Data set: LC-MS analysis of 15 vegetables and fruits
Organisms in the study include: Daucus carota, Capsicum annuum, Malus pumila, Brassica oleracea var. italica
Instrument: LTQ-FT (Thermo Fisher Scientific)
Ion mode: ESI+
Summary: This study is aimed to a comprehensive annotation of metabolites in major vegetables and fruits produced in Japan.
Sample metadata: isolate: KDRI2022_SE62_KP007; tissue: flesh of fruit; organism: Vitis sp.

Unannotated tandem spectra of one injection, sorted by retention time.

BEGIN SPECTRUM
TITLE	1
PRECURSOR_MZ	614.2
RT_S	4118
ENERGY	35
253.2 / 30
271.2 / 22
290.0 / 23
315.1 / 21
326.4 / 22
352.3 / 32
394.3 / 20
410.3 / 27
420.6 / 18
447.3 / 27
451.6 / 28
456.2 / 24
457.4 / 27
463.5 / 69
509.8 / 33
549.2 / 25
551.3 / 21
555.2 / 19
562.6 / 19
570.9 / 39
595.3 / 18
596.4 / 100
END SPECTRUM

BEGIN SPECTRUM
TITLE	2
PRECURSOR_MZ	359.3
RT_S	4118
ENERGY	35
137.0 / 4
251.2 / 6
269.1 / 5
271.0 / 6
285.2 / 6
296.3 / 4
313.1 / 5
323.3 / 10
341.2 / 100
END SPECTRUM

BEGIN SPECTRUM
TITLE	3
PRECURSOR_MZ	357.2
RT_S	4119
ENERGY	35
209.1 / 5
263.3 / 5
283.2 / 4
321.3 / 10
339.3 / 100
END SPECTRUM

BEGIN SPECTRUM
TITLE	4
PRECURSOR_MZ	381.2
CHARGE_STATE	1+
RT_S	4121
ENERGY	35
293.2 / 5
363.3 / 100
END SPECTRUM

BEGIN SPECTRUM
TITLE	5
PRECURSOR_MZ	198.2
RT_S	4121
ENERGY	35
66.8 / 14
68.9 / 49
71.8 / 15
78.9 / 20
80.9 / 47
83.0 / 100
85.9 / 18
93.0 / 46
94.9 / 51
96.3 / 19
97.0 / 90
100.0 / 44
106.9 / 59
110.9 / 31
114.0 / 27
121.0 / 62
124.9 / 25
128.0 / 25
135.1 / 14
156.1 / 23
163.0 / 16
180.2 / 23
END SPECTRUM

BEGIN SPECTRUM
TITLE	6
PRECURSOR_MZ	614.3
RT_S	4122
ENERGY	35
271.2 / 14
285.1 / 32
307.5 / 16
323.1 / 15
339.4 / 19
353.2 / 42
397.2 / 24
409.4 / 15
421.1 / 17
448.4 / 13
467.8 / 15
526.4 / 18
553.8 / 23
554.5 / 17
556.4 / 30
562.2 / 18
587.4 / 34
595.5 / 81
596.1 / 100
596.9 / 43
597.5 / 20
601.4 / 32
END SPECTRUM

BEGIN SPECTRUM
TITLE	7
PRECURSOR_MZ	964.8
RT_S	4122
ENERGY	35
475.3 / 19
549.5 / 13
585.3 / 12
753.0 / 7
870.9 / 100
904.6 / 17
929.0 / 50
946.4 / 42
960.4 / 14
END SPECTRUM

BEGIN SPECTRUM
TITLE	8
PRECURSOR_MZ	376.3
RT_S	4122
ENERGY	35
113.0 / 6
134.9 / 6
137.0 / 6
163.2 / 6
166.8 / 10
183.0 / 12
208.1 / 7
224.1 / 8
268.4 / 6
302.3 / 6
314.5 / 11
321.6 / 9
327.3 / 9
329.8 / 12
331.2 / 14
340.7 / 30
341.4 / 18
348.2 / 6
354.9 / 7
358.2 / 65
359.3 / 100
367.0 / 9
END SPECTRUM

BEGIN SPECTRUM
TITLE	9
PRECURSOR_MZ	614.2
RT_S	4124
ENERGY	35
227.1 / 30
251.1 / 100
283.0 / 42
361.0 / 63
370.3 / 31
371.2 / 33
399.1 / 41
413.7 / 47
467.6 / 75
484.3 / 38
486.3 / 44
490.1 / 33
533.4 / 84
540.6 / 44
541.7 / 45
565.2 / 40
577.7 / 61
593.4 / 53
595.6 / 42
596.5 / 50
597.4 / 61
599.0 / 53
END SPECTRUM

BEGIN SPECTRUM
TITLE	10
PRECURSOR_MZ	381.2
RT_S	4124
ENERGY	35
290.7 / 7
321.2 / 7
323.2 / 7
362.7 / 8
363.4 / 100
END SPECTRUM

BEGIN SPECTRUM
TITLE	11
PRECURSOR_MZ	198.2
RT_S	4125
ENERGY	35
66.8 / 18
68.9 / 53
72.0 / 21
78.8 / 22
80.9 / 55
82.8 / 90
86.0 / 24
92.9 / 53
94.9 / 41
97.0 / 100
100.0 / 26
107.0 / 70
109.0 / 17
110.9 / 44
114.0 / 29
121.0 / 38
125.0 / 19
127.9 / 29
135.0 / 13
139.1 / 12
156.0 / 22
180.1 / 35
END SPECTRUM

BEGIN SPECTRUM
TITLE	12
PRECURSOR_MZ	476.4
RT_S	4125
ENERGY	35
431.4 / 6
440.5 / 13
458.5 / 100
459.4 / 21
END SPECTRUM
